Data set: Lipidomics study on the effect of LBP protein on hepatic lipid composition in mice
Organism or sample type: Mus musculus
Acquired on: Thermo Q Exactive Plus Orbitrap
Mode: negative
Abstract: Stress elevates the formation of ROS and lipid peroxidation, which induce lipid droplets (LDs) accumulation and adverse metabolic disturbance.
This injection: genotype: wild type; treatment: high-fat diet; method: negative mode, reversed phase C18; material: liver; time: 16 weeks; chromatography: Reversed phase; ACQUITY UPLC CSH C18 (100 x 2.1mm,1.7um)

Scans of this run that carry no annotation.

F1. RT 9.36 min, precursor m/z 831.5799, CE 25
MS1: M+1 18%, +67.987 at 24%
MZ = { 136.1450,279.2307,280.2345,281.2411,282.2494,283.2542,570.5458,769.5537,770.5549,771.5579 };
relInt = { 7,84,100,73,52,25,6,8,20,87 };

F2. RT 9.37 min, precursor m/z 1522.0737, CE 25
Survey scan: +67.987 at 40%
MZ = { 140.0100,255.2311,259.2415,303.1929,303.2307,304.2330,452.2762,738.5035,739.5076 };
relInt = { 4,39,5,6,100,8,8,37,10 };

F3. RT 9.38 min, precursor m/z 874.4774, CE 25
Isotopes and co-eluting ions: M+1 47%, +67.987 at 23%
MZ = { 112.9837,255.2307,259.2417,303.2307,452.2746,542.1707,738.5032,806.4879 };
relInt = { 7,33,5,100,10,4,79,9 };

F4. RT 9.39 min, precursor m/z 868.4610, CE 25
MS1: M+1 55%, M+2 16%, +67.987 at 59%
MZ = { 126.9032,255.2311,279.9890,297.9997,303.2306,385.1876,433.1890,536.2268,584.2236,868.4617 };
relInt = { 8,5,8,24,25,6,24,45,15,100 };

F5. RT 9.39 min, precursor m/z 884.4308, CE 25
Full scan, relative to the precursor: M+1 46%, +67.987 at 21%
MZ = { 96.9583,126.9038,285.9758,303.2314,508.2101,524.2065,552.1999,556.2168,600.2003,792.4235 };
relInt = { 10,16,35,12,56,15,100,9,37,86 };

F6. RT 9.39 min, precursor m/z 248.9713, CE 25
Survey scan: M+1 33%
MZ = { 112.9838,152.0711,180.9103,248.9713 };
relInt = { 14,1,4,100 };

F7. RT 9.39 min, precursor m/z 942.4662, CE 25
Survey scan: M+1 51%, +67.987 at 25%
MZ = { 112.9838,128.8357,158.9759,255.2310,259.2395,303.2304,452.2733,738.5040,806.4895,850.5624 };
relInt = { 33,5,9,32,7,100,11,90,18,5 };

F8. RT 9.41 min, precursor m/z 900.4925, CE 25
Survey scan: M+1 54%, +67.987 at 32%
MZ = { 112.9841,259.2416,281.2468,283.2628,303.2304,329.2458,478.2901,764.5190,832.5049,854.4778 };
relInt = { 9,7,32,7,100,20,10,78,29,15 };

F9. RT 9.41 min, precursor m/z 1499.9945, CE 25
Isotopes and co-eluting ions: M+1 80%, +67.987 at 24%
MZ = { 192.8548,251.1025,255.2310,303.2308,304.2317,362.9890,467.0532,492.0936,510.6105,738.5120 };
relInt = { 11,12,54,100,11,11,13,13,12,50 };

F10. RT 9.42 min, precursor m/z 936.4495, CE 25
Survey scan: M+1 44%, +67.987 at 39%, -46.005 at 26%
MZ = { 126.9034,150.9508,174.9544,219.1976,303.2299,433.1854,536.2288,583.2873,584.2330,868.4606 };
relInt = { 8,10,33,8,16,11,23,9,12,100 };

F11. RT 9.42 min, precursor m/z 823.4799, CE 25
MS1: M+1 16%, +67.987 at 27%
MZ = { 255.2309,281.2456,303.2308,304.2346,368.0999,452.2761,738.4998,739.4993,765.5255,823.4784 };
relInt = { 19,10,100,36,10,11,16,18,23,41 };

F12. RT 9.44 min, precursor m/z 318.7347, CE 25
MZ = { 121.9871,129.0504,162.9988,306.2050,318.7348 };
relInt = { 1,1,1,1,100 };

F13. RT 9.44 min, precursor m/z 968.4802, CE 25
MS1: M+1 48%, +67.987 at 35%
MZ = { 112.9837,281.2463,303.2306,478.2959,764.5181,832.5090,836.8983 };
relInt = { 29,35,100,8,87,13,4 };

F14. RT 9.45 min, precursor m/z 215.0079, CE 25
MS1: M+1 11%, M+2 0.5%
MZ = { 214.9589,215.0078,215.0470,215.0566 };
relInt = { 1,100,1,1 };

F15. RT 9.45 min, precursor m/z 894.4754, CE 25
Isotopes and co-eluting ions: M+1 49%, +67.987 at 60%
MZ = { 112.9836,126.9032,279.9893,281.2459,297.9975,303.2307,433.1889,562.2430,584.2299,894.4764 };
relInt = { 14,8,7,11,25,24,20,43,19,100 };

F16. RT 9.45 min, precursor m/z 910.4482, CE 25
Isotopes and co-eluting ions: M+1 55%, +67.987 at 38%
MZ = { 78.9574,112.9840,126.9035,285.9776,534.2250,550.2193,578.2169,600.1995,818.4384,910.4413 };
relInt = { 11,14,12,36,45,22,100,33,70,18 };

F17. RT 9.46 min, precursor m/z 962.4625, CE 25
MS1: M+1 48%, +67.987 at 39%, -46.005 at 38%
MZ = { 112.9836,174.9539,297.9996,303.2318,433.1856,506.0345,562.2435,584.2280,633.8120,894.4755 };
relInt = { 6,30,13,10,9,6,22,9,6,100 };

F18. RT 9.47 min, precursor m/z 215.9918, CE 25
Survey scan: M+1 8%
MZ = { 144.0071,215.9913 };
relInt = { 2,100 };

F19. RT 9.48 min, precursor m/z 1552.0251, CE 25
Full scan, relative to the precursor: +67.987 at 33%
MZ = { 232.0403,281.2466,282.2502,301.5551,303.2308,304.2347,764.5230,765.5134,766.5180,1007.1754 };
relInt = { 8,51,12,9,100,18,49,8,9,8 };

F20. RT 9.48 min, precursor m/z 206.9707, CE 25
MZ = { 118.9912,162.9810,164.8938,206.9707 };
relInt = { 17,100,4,48 };

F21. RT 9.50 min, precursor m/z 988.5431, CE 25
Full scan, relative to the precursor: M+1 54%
MZ = { 112.9838,180.9711,675.2208,676.2123,680.3017,752.6500,802.8039,946.7998 };
relInt = { 100,9,7,7,5,6,6,5 };

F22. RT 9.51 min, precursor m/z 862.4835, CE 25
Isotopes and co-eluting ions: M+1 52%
MZ = { 77.8874,96.9583,177.1448,241.0093,242.2872,327.2302,616.5389 };
relInt = { 6,100,7,10,7,11,9 };

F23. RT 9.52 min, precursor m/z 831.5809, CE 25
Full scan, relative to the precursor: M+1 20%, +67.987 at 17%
MZ = { 255.2306,256.2343,257.2359,305.2461,306.2497,307.2531,308.2565,769.5536,770.5565,771.5604 };
relInt = { 32,29,13,75,100,59,14,8,16,71 };

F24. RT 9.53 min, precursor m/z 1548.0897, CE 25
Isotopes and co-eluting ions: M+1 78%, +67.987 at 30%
MZ = { 79.2966,100.9214,182.6215,281.2445,301.5539,303.2309,324.2628,327.2308,737.4173,764.5220 };
relInt = { 19,17,19,46,47,100,18,21,16,37 };

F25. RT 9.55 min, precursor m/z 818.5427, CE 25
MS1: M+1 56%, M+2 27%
MZ = { 255.2309,305.2463,480.3083,768.5509 };
relInt = { 27,100,8,45 };

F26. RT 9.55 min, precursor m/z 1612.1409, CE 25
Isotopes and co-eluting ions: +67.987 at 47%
MZ = { 255.2309,305.2463,480.3079,768.5499,769.5526 };
relInt = { 32,100,7,85,7 };

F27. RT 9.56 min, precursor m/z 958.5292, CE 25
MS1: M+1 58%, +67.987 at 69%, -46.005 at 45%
MZ = { 118.9641,146.9594,174.9542 };
relInt = { 4,37,100 };

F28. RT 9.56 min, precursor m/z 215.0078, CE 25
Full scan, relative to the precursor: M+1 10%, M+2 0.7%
MZ = { 215.0078,215.0564,215.1269 };
relInt = { 100,1,1 };

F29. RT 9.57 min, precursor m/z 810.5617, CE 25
MZ = { 78.9573,152.9939,283.2621,303.2307,419.2541,437.2633,439.2232,464.3100,723.4926,750.5435 };
relInt = { 16,42,100,72,71,30,11,4,62,15 };

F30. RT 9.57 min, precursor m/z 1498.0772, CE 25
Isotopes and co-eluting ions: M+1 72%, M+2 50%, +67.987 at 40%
MZ = { 230.1942,255.2309,279.2309,343.7522,462.3524,714.5003 };
relInt = { 5,29,100,6,5,29 };

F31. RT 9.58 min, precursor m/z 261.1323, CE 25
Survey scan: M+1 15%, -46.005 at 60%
MZ = { 110.9307,125.0954,187.0954,214.9247,261.1323 };
relInt = { 4,43,100,7,59 };

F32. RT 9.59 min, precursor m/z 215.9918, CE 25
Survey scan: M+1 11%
MZ = { 144.0068,215.9916 };
relInt = { 2,100 };

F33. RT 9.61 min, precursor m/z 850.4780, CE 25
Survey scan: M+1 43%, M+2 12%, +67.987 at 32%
MZ = { 112.9839,255.2310,279.2309,327.2306,452.2748,714.5038,782.4894,790.5349 };
relInt = { 5,38,100,12,6,79,15,8 };

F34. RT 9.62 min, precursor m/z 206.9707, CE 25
MZ = { 118.9912,162.9809,206.9708 };
relInt = { 17,100,45 };

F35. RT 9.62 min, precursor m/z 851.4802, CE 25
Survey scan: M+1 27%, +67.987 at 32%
MZ = { 112.9841,255.2309,256.2331,279.2304,280.2345,327.2317,714.5020,715.5052,783.4877,791.5338 };
relInt = { 14,47,23,100,50,14,18,98,12,19 };

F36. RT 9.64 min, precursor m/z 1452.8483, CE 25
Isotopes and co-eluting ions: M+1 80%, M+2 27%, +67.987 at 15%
MZ = { 75.1079,87.0070,110.9130,257.1447,279.2315,306.0806,464.3327,1011.0283 };
relInt = { 42,40,39,37,56,100,34,38 };

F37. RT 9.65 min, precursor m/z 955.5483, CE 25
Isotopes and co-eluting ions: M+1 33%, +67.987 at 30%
MZ = { 102.9548,158.9771,241.0100,283.2619,305.2465,438.4391,578.2209,669.0781,795.4343,887.5637 };
relInt = { 9,10,14,12,21,7,8,8,8,100 };

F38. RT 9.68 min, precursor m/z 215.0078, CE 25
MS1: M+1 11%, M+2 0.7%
MZ = { 215.0078,215.0469,215.0569 };
relInt = { 100,1,1 };

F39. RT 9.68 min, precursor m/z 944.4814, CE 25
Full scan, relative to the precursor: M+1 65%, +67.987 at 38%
MZ = { 112.9837,279.2307,281.2471,478.2940,740.5193,808.5141 };
relInt = { 33,100,34,5,85,16 };

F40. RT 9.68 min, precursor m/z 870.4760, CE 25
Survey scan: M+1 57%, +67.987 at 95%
MZ = { 112.9838,126.9034,279.2311,281.2461,297.9990,409.1888,560.2241,562.2459,834.5320,870.4769 };
relInt = { 36,6,31,13,17,20,15,30,7,100 };

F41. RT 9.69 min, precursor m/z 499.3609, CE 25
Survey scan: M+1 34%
MZ = { 125.0953,164.1547,187.0961,233.7788,243.1217,255.2311,261.1323,272.8365,499.3631 };
relInt = { 89,5,48,6,41,100,53,7,52 };

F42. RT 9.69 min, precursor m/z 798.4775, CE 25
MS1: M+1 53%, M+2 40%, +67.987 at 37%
MZ = { 279.2306,281.2468,440.9027,641.3156,740.5182,798.4774 };
relInt = { 100,32,4,4,31,41 };

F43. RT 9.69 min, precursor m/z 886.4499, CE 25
MZ = { 102.9549,241.0099,283.2620,303.2306,419.2545,532.2123,534.2270,576.1967,578.2149,794.4378 };
relInt = { 33,93,91,100,39,31,37,37,68,73 };

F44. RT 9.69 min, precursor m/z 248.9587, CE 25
MZ = { 112.9838,180.9099 };
relInt = { 100,20 };

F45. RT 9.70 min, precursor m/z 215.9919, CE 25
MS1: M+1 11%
MZ = { 144.0070,215.9915 };
relInt = { 2,100 };

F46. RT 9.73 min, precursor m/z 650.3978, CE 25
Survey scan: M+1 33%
MZ = { 77.5632,95.0403,105.6366,116.7100,126.9031,127.6972,144.8873,235.4211,244.6319,301.5499 };
relInt = { 5,5,5,6,100,5,6,5,5,6 };

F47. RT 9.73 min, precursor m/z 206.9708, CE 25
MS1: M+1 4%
MZ = { 118.9912,121.0276,162.9809,164.8941,206.9707 };
relInt = { 16,4,100,4,49 };

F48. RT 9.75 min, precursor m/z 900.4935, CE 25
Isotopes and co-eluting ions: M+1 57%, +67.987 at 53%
MZ = { 112.9839,281.2460,283.2626,301.2153,303.2312,419.2551,449.8476,546.2785,764.5158,832.5051 };
relInt = { 18,14,40,90,55,14,11,12,100,52 };

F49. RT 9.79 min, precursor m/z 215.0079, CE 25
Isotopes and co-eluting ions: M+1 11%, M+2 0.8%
MZ = { 214.9582,215.0078,215.0557 };
relInt = { 1,100,1 };

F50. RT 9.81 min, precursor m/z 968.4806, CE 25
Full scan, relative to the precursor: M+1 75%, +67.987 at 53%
MZ = { 112.9835,168.0312,255.2299,285.2560,301.2128,329.2465,452.2752,699.6158,764.5184,832.5103 };
relInt = { 48,7,39,19,8,79,12,7,100,20 };

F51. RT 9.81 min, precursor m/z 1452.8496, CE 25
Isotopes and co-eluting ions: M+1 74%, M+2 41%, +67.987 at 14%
MZ = { 212.0766,249.1112,306.0796,327.8873,397.8209,1234.3175 };
relInt = { 45,43,100,53,49,55 };

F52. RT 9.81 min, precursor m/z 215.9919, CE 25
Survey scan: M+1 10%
MZ = { 144.0072,215.9919 };
relInt = { 2,100 };

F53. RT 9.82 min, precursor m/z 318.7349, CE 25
MZ = { 87.6487,121.2360,121.4126,129.5888,133.5559,135.2006,156.7632,273.9438,318.7348 };
relInt = { 1,1,1,1,2,1,1,1,100 };

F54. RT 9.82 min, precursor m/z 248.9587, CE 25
MZ = { 112.9838,180.9108 };
relInt = { 100,15 };

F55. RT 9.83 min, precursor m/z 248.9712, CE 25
MZ = { 112.9838,180.9110,248.9713 };
relInt = { 49,8,100 };

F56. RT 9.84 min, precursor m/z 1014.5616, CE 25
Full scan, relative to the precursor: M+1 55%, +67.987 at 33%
MZ = { 112.9838,174.9545,180.9710 };
relInt = { 100,6,7 };

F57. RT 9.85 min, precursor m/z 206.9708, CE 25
MZ = { 118.9912,162.9810,206.9708 };
relInt = { 15,100,47 };

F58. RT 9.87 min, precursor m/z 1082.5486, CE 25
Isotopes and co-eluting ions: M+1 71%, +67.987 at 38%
MZ = { 112.9838,180.9713,248.9603 };
relInt = { 100,13,5 };

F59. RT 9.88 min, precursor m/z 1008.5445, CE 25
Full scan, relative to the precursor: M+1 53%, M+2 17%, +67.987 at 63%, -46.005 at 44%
MZ = { 118.9647,146.9592,174.9541 };
relInt = { 5,31,100 };

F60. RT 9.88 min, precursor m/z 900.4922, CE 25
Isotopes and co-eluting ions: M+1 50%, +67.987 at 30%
MZ = { 80.0348,115.8454,146.9540,227.0748,255.2303,272.1254,329.2459,764.5162 };
relInt = { 19,21,19,20,41,23,100,99 };

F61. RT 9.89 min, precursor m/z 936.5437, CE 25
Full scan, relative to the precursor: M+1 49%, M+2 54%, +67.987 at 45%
MZ = { 84.2191,94.0630,102.9551,104.6031,301.5217,301.5617,387.6912 };
relInt = { 5,4,100,5,11,8,5 };

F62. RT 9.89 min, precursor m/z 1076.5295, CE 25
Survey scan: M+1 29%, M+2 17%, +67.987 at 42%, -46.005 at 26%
MZ = { 146.9593,174.9542,242.9414 };
relInt = { 15,100,10 };

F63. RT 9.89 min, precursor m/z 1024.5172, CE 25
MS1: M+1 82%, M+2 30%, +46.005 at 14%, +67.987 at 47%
MZ = { 102.9468,103.9190,145.9397,146.9367,190.9266,276.8611,390.8217,743.3033,887.5686,888.5587 };
relInt = { 42,5,4,100,46,4,4,4,7,11 };

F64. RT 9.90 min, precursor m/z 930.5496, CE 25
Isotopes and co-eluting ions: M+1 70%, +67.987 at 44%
MZ = { 96.9583 };
relInt = { 100 };

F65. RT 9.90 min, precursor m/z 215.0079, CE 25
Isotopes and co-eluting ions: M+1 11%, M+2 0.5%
MZ = { 214.9590,215.0079,215.1264 };
relInt = { 1,100,1 };

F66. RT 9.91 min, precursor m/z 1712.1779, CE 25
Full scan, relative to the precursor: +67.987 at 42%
MZ = { 283.2349,283.2675,327.2305,508.3362,818.5656,819.5673 };
relInt = { 11,42,86,15,100,6 };

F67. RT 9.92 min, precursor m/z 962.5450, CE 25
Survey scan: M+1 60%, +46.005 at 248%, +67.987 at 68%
MZ = { 126.9031,128.9577,283.2636,327.2303,818.5740,863.3660 };
relInt = { 100,89,32,53,45,29 };

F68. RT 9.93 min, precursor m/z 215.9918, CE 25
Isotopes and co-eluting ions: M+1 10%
MZ = { 144.0070,215.9917 };
relInt = { 2,100 };

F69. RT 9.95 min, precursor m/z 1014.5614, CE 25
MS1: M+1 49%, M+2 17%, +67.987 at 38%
MZ = { 112.9838,180.9714 };
relInt = { 100,8 };

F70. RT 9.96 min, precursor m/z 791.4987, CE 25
MZ = { 281.2463,282.2490,285.2559,303.2306,304.2339,329.2463,330.2497,436.2811,437.2839,723.5117 };
relInt = { 40,22,19,100,73,67,42,13,9,62 };

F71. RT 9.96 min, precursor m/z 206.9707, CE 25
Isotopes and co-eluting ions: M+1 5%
MZ = { 118.9912,162.9809,206.9708 };
relInt = { 17,100,43 };

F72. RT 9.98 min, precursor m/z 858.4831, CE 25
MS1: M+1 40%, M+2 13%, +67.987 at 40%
MZ = { 110.9256,112.9839,259.2395,281.2467,285.2565,303.2309,329.2466,436.2765,722.5089,790.5315 };
relInt = { 5,9,6,15,6,100,34,20,70,26 };

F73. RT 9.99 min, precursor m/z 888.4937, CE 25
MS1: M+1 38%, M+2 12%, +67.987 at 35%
MZ = { 112.9839,152.9945,241.0098,259.8537,269.2463,283.2620,303.2310,305.2468,752.5192,820.5161 };
relInt = { 7,9,21,6,34,18,100,19,80,12 };

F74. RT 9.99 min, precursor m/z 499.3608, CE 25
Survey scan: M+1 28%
MZ = { 125.0953,158.9774,174.9534,187.0959,226.9635,243.1216,255.2312,261.1321,294.8857,499.3619 };
relInt = { 99,9,11,59,13,43,100,51,16,38 };

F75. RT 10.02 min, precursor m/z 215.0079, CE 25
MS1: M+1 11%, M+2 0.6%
MZ = { 214.9594,214.9687,215.0078,215.0562 };
relInt = { 1,1,100,1 };

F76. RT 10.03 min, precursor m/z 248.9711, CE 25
MZ = { 112.9838,180.9105,248.9713 };
relInt = { 71,14,100 };

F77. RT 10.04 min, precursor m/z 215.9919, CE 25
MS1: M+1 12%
MZ = { 144.0070,215.9917 };
relInt = { 2,100 };

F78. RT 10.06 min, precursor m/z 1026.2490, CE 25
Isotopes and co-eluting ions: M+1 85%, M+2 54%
MZ = { 91.0207,112.9839,146.9368,165.0394,207.0854,223.0259,239.0596,283.9639,440.7714,791.9321 };
relInt = { 40,28,22,100,21,53,32,22,21,23 };

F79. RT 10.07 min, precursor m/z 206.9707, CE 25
MZ = { 118.9911,162.9810,206.9708 };
relInt = { 15,100,44 };

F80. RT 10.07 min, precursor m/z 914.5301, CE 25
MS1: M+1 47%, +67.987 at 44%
MZ = { 112.9838,180.9714 };
relInt = { 100,8 };

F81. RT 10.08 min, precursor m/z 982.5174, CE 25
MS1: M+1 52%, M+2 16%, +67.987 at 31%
MZ = { 112.9838,180.9711,248.8977,248.9589 };
relInt = { 100,11,5,7 };

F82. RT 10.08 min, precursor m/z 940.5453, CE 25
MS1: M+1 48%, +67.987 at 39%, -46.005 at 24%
MZ = { 112.9838,180.9711 };
relInt = { 100,8 };

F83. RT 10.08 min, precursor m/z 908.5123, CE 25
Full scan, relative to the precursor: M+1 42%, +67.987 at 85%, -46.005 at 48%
MZ = { 146.9594,174.9542 };
relInt = { 35,100 };

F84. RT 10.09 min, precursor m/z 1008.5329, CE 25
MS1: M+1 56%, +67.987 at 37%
MZ = { 112.9838,180.9714,248.9580 };
relInt = { 100,10,7 };

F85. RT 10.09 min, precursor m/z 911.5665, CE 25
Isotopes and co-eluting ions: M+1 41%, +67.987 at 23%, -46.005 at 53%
MZ = { 112.9838,180.9711,417.3185,559.5862,715.5718,850.6216 };
relInt = { 100,9,4,4,11,4 };

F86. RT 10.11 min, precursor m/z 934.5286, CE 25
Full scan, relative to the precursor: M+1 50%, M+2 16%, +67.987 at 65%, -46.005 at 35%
MZ = { 118.9646,146.9593,174.9542 };
relInt = { 4,34,100 };

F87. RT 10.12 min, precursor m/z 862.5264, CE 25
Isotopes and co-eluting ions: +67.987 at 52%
MZ = { 102.9550,255.2290,311.2935,567.5900,744.5493 };
relInt = { 100,6,10,4,5 };

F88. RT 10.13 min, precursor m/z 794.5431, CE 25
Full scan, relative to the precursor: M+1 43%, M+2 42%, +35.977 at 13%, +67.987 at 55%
MZ = { 255.2311,281.2465,480.3062,744.5504 };
relInt = { 36,100,7,55 };

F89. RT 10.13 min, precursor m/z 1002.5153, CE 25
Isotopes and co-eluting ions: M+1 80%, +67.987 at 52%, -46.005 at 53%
MZ = { 146.9593,174.9541,242.9408 };
relInt = { 14,100,9 };

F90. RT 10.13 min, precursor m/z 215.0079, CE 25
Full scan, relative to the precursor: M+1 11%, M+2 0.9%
MZ = { 214.9584,215.0078 };
relInt = { 1,100 };

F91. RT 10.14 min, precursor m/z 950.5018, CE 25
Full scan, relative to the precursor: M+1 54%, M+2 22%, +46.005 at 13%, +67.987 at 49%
MZ = { 102.9470,145.9398,146.9365,190.9263 };
relInt = { 33,5,100,52 };

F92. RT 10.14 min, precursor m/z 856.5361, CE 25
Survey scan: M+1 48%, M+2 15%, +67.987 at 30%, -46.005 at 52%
MZ = { 96.9583,168.0399,283.2625,284.2649,303.2308,304.2346,305.2366,795.5661,796.5678 };
relInt = { 100,4,11,9,25,25,5,7,10 };

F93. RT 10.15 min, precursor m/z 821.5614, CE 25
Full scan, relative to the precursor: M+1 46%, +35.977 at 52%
MZ = { 281.2461,325.8572,396.1609,585.1377,685.5762,745.9044 };
relInt = { 100,78,63,65,73,63 };

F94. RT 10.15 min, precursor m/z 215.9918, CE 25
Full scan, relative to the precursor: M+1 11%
MZ = { 144.0069,215.9913 };
relInt = { 2,100 };

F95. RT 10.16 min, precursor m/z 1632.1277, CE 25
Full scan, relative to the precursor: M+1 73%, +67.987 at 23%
MZ = { 77.7101,112.9838,133.0968,255.2316,281.2462,301.5390,431.2045,579.4073,744.5507,1547.3779 };
relInt = { 4,100,5,5,17,17,5,5,13,5 };

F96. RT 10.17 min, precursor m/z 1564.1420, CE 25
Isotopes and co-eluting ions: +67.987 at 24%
MZ = { 255.2309,281.2466,480.3076,744.5504 };
relInt = { 32,100,6,79 };

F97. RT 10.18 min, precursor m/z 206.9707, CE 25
MZ = { 118.9911,162.9809,206.9707 };
relInt = { 15,100,46 };

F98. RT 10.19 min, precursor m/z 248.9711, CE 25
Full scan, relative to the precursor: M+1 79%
MZ = { 248.9713,249.0332,249.1161,249.1470 };
relInt = { 100,2,1,6 };

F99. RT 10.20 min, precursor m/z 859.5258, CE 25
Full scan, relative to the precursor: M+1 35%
MZ = { 283.2661,284.2713,303.2318,304.2344,327.2307,328.2360,480.3068,481.3077,791.5371,798.5762 };
relInt = { 68,40,10,23,96,59,14,11,100,12 };

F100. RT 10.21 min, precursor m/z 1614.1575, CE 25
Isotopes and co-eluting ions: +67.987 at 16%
MZ = { 255.2308,259.2413,281.2466,283.2617,301.5429,303.2307,480.3075,508.3386,744.5509,794.5667 };
relInt = { 25,6,95,33,20,100,5,7,80,75 };
